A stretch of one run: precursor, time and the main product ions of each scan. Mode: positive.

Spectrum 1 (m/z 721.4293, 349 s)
69.070 -> 4.1
323.162 -> 71.3
323.257 -> 2.6
337.275 -> 4.5
377.267 -> 72.2
385.163 -> 84.8
677.440 -> 5.0
721.429 -> 100.0

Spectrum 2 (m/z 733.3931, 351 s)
46.065 -> 5.8
67.053 -> 3.5
93.070 -> 3.8
111.080 -> 3.6
117.055 -> 3.2
121.101 -> 4.7
137.096 -> 3.3
177.124 -> 3.5
189.014 -> 5.5
197.132 -> 4.7
204.038 -> 19.4
205.047 -> 7.2
229.133 -> 3.5
231.026 -> 3.5
248.029 -> 100.0
249.036 -> 39.7
289.069 -> 6.0
325.237 -> 5.3
326.243 -> 5.3
327.156 -> 3.8
341.173 -> 13.1
349.239 -> 12.6
370.212 -> 5.1
371.221 -> 20.8
372.221 -> 3.5
385.123 -> 3.1
385.163 -> 60.4
461.138 -> 3.5
485.138 -> 4.4
537.241 -> 5.7
539.188 -> 5.6
555.215 -> 3.3
581.234 -> 3.3
596.259 -> 35.0
597.266 -> 6.0
733.390 -> 18.9

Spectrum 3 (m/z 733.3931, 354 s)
46.064 -> 1.4
102.090 -> 2.3
276.200 -> 0.7
325.238 -> 2.9
326.238 -> 3.5
339.120 -> 1.4
367.245 -> 1.4
432.226 -> 0.9
477.184 -> 0.7
505.388 -> 0.8
520.331 -> 0.9
531.276 -> 1.2
561.407 -> 0.6
570.505 -> 2.4
571.513 -> 5.2
573.416 -> 0.7
577.334 -> 0.5
589.060 -> 1.2
589.443 -> 0.8
591.367 -> 0.9
596.249 -> 1.6
596.881 -> 1.2
604.527 -> 0.6
633.353 -> 1.1
665.442 -> 0.7
667.465 -> 0.8
688.970 -> 0.7
689.470 -> 1.5
701.435 -> 0.8
729.039 -> 0.7
730.250 -> 1.3
733.392 -> 100.0

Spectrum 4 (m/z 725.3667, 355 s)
116.070 -> 18.5
117.072 -> 18.8
323.158 -> 11.3
357.145 -> 19.8
401.157 -> 11.6
403.807 -> 4.0
407.146 -> 5.3
451.276 -> 8.0
565.359 -> 3.8
582.365 -> 19.5
593.456 -> 11.4
628.463 -> 19.6
659.646 -> 6.8
680.445 -> 24.3
681.378 -> 100.0
682.377 -> 65.7
693.377 -> 32.9

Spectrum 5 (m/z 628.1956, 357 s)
73.047 -> 5.8
149.045 -> 4.5
223.064 -> 32.9
266.999 -> 8.3
281.052 -> 18.9
297.082 -> 11.2
341.018 -> 12.3
355.070 -> 100.0
356.071 -> 6.8
371.102 -> 63.2
372.101 -> 3.1
429.089 -> 20.0
445.119 -> 11.9

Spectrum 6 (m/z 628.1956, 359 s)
73.046 -> 100.0
147.065 -> 9.7
149.045 -> 4.6
207.032 -> 36.1
223.064 -> 24.3
266.999 -> 75.7
268.000 -> 3.5
281.051 -> 50.5
324.987 -> 3.5
341.019 -> 20.6
355.070 -> 23.1

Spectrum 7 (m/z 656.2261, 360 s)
46.065 -> 97.0
223.062 -> 6.0
355.070 -> 4.1
371.102 -> 15.7
445.122 -> 4.8
656.227 -> 100.0

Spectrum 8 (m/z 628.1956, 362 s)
73.047 -> 7.2
149.045 -> 3.9
221.085 -> 3.0
223.064 -> 34.9
267.000 -> 10.0
281.052 -> 18.6
297.082 -> 11.3
341.019 -> 13.5
355.072 -> 100.0
356.071 -> 6.7
371.103 -> 79.8
429.090 -> 22.0
445.122 -> 13.4

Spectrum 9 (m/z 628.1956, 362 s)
73.047 -> 100.0
73.089 -> 3.8
147.065 -> 8.6
149.045 -> 11.2
207.032 -> 43.9
223.063 -> 29.6
265.020 -> 4.5
267.000 -> 75.8
268.002 -> 3.1
281.052 -> 64.1
341.019 -> 34.7
355.071 -> 26.6

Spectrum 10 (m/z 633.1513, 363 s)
73.046 -> 2.4
180.102 -> 1.1
191.194 -> 2.0
208.028 -> 9.5
208.064 -> 1.0
208.092 -> 0.7
219.098 -> 9.5
219.127 -> 1.6
268.995 -> 3.2
269.998 -> 11.9
270.044 -> 0.9
281.149 -> 1.2
282.056 -> 8.0
282.101 -> 0.8
284.044 -> 5.8
295.168 -> 5.3
346.013 -> 2.7
346.889 -> 0.8
349.190 -> 3.4
389.255 -> 3.6
449.341 -> 4.3
492.469 -> 1.3
493.365 -> 5.5
493.413 -> 0.9
515.745 -> 1.4
601.464 -> 10.6
602.691 -> 1.8
629.643 -> 0.9
630.257 -> 1.4
633.152 -> 100.0

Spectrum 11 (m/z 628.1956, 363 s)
45.016 -> 4.1
73.047 -> 100.0
147.064 -> 4.4
207.032 -> 51.0
223.064 -> 26.9
267.000 -> 75.0
281.050 -> 51.4
282.054 -> 5.1
341.018 -> 11.0
355.071 -> 41.0

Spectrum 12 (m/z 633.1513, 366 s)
125.097 -> 18.0
177.053 -> 5.3
208.035 -> 9.3
210.027 -> 5.2
282.048 -> 10.2
282.083 -> 1.1
282.130 -> 1.0
325.251 -> 7.0
359.064 -> 16.0
433.192 -> 3.4
437.236 -> 1.0
633.152 -> 100.0

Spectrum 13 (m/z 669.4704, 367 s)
47.977 -> 7.2
47.990 -> 1.4
79.015 -> 3.4
83.084 -> 5.8
145.100 -> 1.9
181.808 -> 1.4
197.243 -> 1.6
207.033 -> 2.4
261.074 -> 1.8
308.259 -> 3.9
323.158 -> 3.3
333.152 -> 2.0
333.203 -> 23.3
333.878 -> 1.7
334.202 -> 4.8
335.219 -> 1.4
337.268 -> 2.0
359.257 -> 3.8
389.228 -> 9.9
389.656 -> 1.9
530.339 -> 1.8
531.370 -> 1.7
545.379 -> 4.8
557.422 -> 3.8
559.364 -> 2.2
583.412 -> 2.8
625.380 -> 2.1
646.428 -> 2.5
646.925 -> 14.3
652.704 -> 1.9
667.235 -> 3.3
669.469 -> 100.0

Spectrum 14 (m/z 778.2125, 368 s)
73.046 -> 54.8
74.050 -> 3.2
130.159 -> 3.5
147.065 -> 6.8
149.046 -> 5.9
207.032 -> 31.4
208.034 -> 4.0
223.064 -> 66.2
225.041 -> 4.3
266.999 -> 44.4
281.051 -> 77.6
281.347 -> 3.1
282.051 -> 13.3
294.244 -> 4.6
297.078 -> 3.3
339.042 -> 4.1
341.017 -> 52.9
355.070 -> 100.0
355.166 -> 3.2
356.070 -> 10.8
371.097 -> 7.0
429.091 -> 16.6

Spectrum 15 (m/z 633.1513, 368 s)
301.071 -> 1.4
359.240 -> 1.9
504.357 -> 0.8
518.400 -> 0.6
598.149 -> 1.0
633.151 -> 100.0

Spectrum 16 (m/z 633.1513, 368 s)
242.284 -> 0.8
392.255 -> 2.2
422.371 -> 1.4
443.349 -> 2.0
508.097 -> 0.7
615.469 -> 0.9
633.151 -> 100.0

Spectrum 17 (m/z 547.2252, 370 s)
207.033 -> 3.8
223.063 -> 100.0
223.119 -> 4.1
224.063 -> 4.3
233.138 -> 20.5
249.079 -> 6.6
251.151 -> 3.2
267.036 -> 4.0
281.052 -> 8.3
297.084 -> 11.2
307.158 -> 67.4
323.098 -> 6.0
355.069 -> 27.5
356.071 -> 3.0
365.144 -> 3.6
371.101 -> 61.4
381.177 -> 45.8
397.113 -> 4.0
439.165 -> 3.7
513.182 -> 3.3
529.212 -> 8.2

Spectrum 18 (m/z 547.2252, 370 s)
73.047 -> 10.3
177.077 -> 11.9
177.124 -> 3.5
179.001 -> 3.3
193.017 -> 22.4
207.031 -> 5.8
223.064 -> 98.2
224.065 -> 12.6
233.138 -> 17.2
253.020 -> 16.0
267.000 -> 7.7
267.034 -> 17.8
281.051 -> 16.4
297.079 -> 3.3
307.158 -> 100.0
307.222 -> 3.9
308.163 -> 4.2
309.087 -> 14.3
323.098 -> 3.5
355.070 -> 45.4
356.072 -> 4.3
371.098 -> 8.8
381.175 -> 10.3
383.099 -> 4.6
459.320 -> 3.1

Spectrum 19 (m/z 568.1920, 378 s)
223.063 -> 18.0
237.079 -> 22.6
281.051 -> 30.2
297.082 -> 16.7
311.094 -> 4.3
341.018 -> 8.6
355.069 -> 15.3
371.102 -> 100.0
372.104 -> 6.9
415.036 -> 5.2
503.107 -> 34.7
504.103 -> 3.2
519.140 -> 65.7
520.139 -> 7.4
568.189 -> 5.2

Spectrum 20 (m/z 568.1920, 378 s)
73.046 -> 11.2
147.065 -> 15.1
163.059 -> 8.3
207.031 -> 5.2
221.084 -> 8.4
223.063 -> 24.7
237.079 -> 64.3
266.998 -> 12.0
281.051 -> 86.4
282.054 -> 3.3
297.085 -> 11.3
311.099 -> 4.9
341.019 -> 17.2
355.070 -> 100.0
356.070 -> 7.7
371.102 -> 45.1
415.037 -> 18.1
503.105 -> 9.0
519.137 -> 3.1

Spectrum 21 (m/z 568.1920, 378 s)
45.014 -> 3.4
73.046 -> 100.0
74.046 -> 4.6
147.065 -> 24.0
149.045 -> 3.3
192.980 -> 4.5
193.015 -> 3.2
207.032 -> 42.5
207.068 -> 7.8
208.032 -> 5.6
221.085 -> 3.1
223.063 -> 10.0
237.079 -> 66.8
238.079 -> 6.8
265.019 -> 8.8
266.999 -> 61.8
268.001 -> 6.9
281.052 -> 71.6
281.106 -> 4.2
282.054 -> 4.3
324.985 -> 4.4
326.966 -> 11.0
341.015 -> 10.6
342.015 -> 3.7
355.070 -> 14.3

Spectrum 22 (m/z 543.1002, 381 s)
226.061 -> 0.8
284.048 -> 1.7
284.070 -> 0.7
286.238 -> 3.4
287.056 -> 1.0
287.242 -> 0.6
287.313 -> 0.7
539.771 -> 0.6
539.998 -> 0.6
543.100 -> 100.0

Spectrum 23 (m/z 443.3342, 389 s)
75.438 -> 34.4
154.665 -> 10.3
161.033 -> 3.2
443.330 -> 100.0

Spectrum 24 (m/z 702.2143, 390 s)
45.014 -> 5.2
73.047 -> 100.0
147.065 -> 16.3
149.045 -> 8.3
207.032 -> 21.1
221.085 -> 6.8
223.063 -> 29.6
267.000 -> 68.2
268.001 -> 3.3
281.052 -> 76.8
282.051 -> 3.7
324.988 -> 7.7
341.018 -> 65.3
342.016 -> 3.3
355.070 -> 74.4
356.070 -> 7.5
429.091 -> 3.2

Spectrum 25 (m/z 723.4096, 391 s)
87.044 -> 0.6
399.180 -> 1.7
623.355 -> 0.5
718.999 -> 0.6
723.411 -> 100.0

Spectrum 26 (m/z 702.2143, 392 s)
73.046 -> 6.0
147.066 -> 3.4
149.046 -> 3.3
207.030 -> 3.1
221.084 -> 6.4
223.064 -> 33.7
266.999 -> 6.0
281.051 -> 18.0
297.082 -> 26.0
298.081 -> 3.4
341.019 -> 20.4
355.070 -> 89.6
356.070 -> 4.1
371.102 -> 100.0
372.104 -> 6.7
429.090 -> 68.5
430.090 -> 3.3
445.120 -> 44.1
446.119 -> 3.3

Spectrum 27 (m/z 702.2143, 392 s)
73.046 -> 100.0
73.088 -> 3.0
147.065 -> 20.4
149.044 -> 3.1
207.032 -> 32.4
223.063 -> 39.3
224.065 -> 5.4
266.999 -> 94.3
281.052 -> 68.7
282.054 -> 4.0
324.986 -> 5.6
326.967 -> 3.0
341.018 -> 83.6
342.021 -> 4.8
355.071 -> 70.3
356.069 -> 8.3
429.090 -> 4.9

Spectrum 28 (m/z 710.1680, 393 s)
95.086 -> 2.0
157.097 -> 3.0
157.123 -> 0.5
168.000 -> 1.4
185.154 -> 6.8
284.045 -> 6.3
343.015 -> 10.7
343.062 -> 1.5
446.235 -> 2.8
446.257 -> 1.5
499.562 -> 2.0
502.116 -> 3.1
552.352 -> 0.8
706.373 -> 2.2
710.166 -> 100.0

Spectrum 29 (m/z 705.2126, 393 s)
74.050 -> 41.9
82.019 -> 14.7
168.054 -> 20.1
221.083 -> 12.6
223.065 -> 94.0
224.066 -> 11.8
281.052 -> 39.5
283.051 -> 24.0
284.286 -> 14.0
297.079 -> 42.0
299.081 -> 26.5
300.085 -> 24.6
343.016 -> 28.3
355.070 -> 28.8
356.067 -> 37.5
357.069 -> 14.2
358.073 -> 47.5
371.099 -> 80.1
372.099 -> 100.0
373.100 -> 80.0
374.099 -> 89.0
419.716 -> 13.5
429.091 -> 38.8
430.091 -> 24.8
431.089 -> 93.5
432.084 -> 76.6
432.311 -> 12.1
432.355 -> 11.9
432.378 -> 14.2
446.118 -> 58.6
447.119 -> 44.2
448.117 -> 63.4
500.284 -> 30.0
505.102 -> 15.8
591.456 -> 14.6
670.168 -> 15.7

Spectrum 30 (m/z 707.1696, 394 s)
71.084 -> 2.1
73.047 -> 7.7
75.043 -> 4.5
116.073 -> 1.7
147.065 -> 1.5
203.170 -> 1.8
207.979 -> 1.2
270.990 -> 2.7
294.143 -> 2.1
357.065 -> 1.7
358.071 -> 3.6
359.058 -> 1.1
407.272 -> 7.2
418.076 -> 0.7
451.261 -> 3.6
493.313 -> 6.0
493.357 -> 0.6
675.565 -> 0.6
702.623 -> 0.9
702.724 -> 1.0
702.835 -> 3.1
703.319 -> 0.6
704.063 -> 3.1
705.521 -> 1.5
707.169 -> 100.0

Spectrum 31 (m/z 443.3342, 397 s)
288.148 -> 3.5
443.333 -> 100.0

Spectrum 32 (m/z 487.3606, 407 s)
305.156 -> 21.7
443.314 -> 6.3
487.364 -> 100.0

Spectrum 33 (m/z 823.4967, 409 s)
102.089 -> 2.2
193.082 -> 3.6
194.085 -> 1.6
215.067 -> 9.4
231.063 -> 3.5
414.236 -> 1.7
423.691 -> 1.0
428.951 -> 1.4
431.241 -> 2.3
623.321 -> 24.2
623.903 -> 0.9
624.327 -> 1.7
624.786 -> 1.1
624.949 -> 1.0
821.320 -> 0.8
823.496 -> 100.0

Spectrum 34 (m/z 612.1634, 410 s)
223.063 -> 7.3
281.050 -> 55.2
281.875 -> 4.1
283.027 -> 5.9
284.029 -> 7.7
297.082 -> 79.7
297.142 -> 3.2
297.214 -> 6.2
297.293 -> 4.1
297.817 -> 12.1
298.080 -> 42.8
299.064 -> 14.7
355.069 -> 100.0
356.070 -> 18.0
371.099 -> 81.8
373.082 -> 18.7
374.452 -> 6.6
437.357 -> 8.9
457.371 -> 16.5
540.503 -> 5.6
577.119 -> 13.0
595.134 -> 68.3
612.162 -> 77.4

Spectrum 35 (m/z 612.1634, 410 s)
207.033 -> 8.6
223.063 -> 50.4
281.051 -> 74.4
281.106 -> 5.5
296.030 -> 3.8
297.084 -> 48.8
299.060 -> 6.2
355.069 -> 100.0
356.071 -> 11.4

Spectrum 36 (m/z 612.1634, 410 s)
73.046 -> 86.1
73.079 -> 3.8
133.085 -> 15.4
147.065 -> 5.3
149.043 -> 6.5
207.032 -> 87.7
221.084 -> 6.5
223.064 -> 47.1
265.019 -> 7.1
265.910 -> 3.1
266.999 -> 21.7
281.051 -> 100.0
326.961 -> 5.4
355.069 -> 18.1
401.844 -> 4.1

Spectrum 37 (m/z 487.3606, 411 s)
46.065 -> 6.3
487.362 -> 100.0

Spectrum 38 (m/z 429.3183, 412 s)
68.078 -> 1.4
111.045 -> 0.9
175.113 -> 1.4
267.932 -> 0.6
427.684 -> 4.0
429.320 -> 100.0

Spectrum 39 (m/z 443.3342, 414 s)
261.129 -> 9.9
443.330 -> 100.0

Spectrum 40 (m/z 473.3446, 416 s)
473.348 -> 100.0
473.497 -> 1.1

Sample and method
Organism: Thapsia garganica
Preparation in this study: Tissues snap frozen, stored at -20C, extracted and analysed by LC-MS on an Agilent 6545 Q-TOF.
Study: Thapsia Chemical Defense
Repository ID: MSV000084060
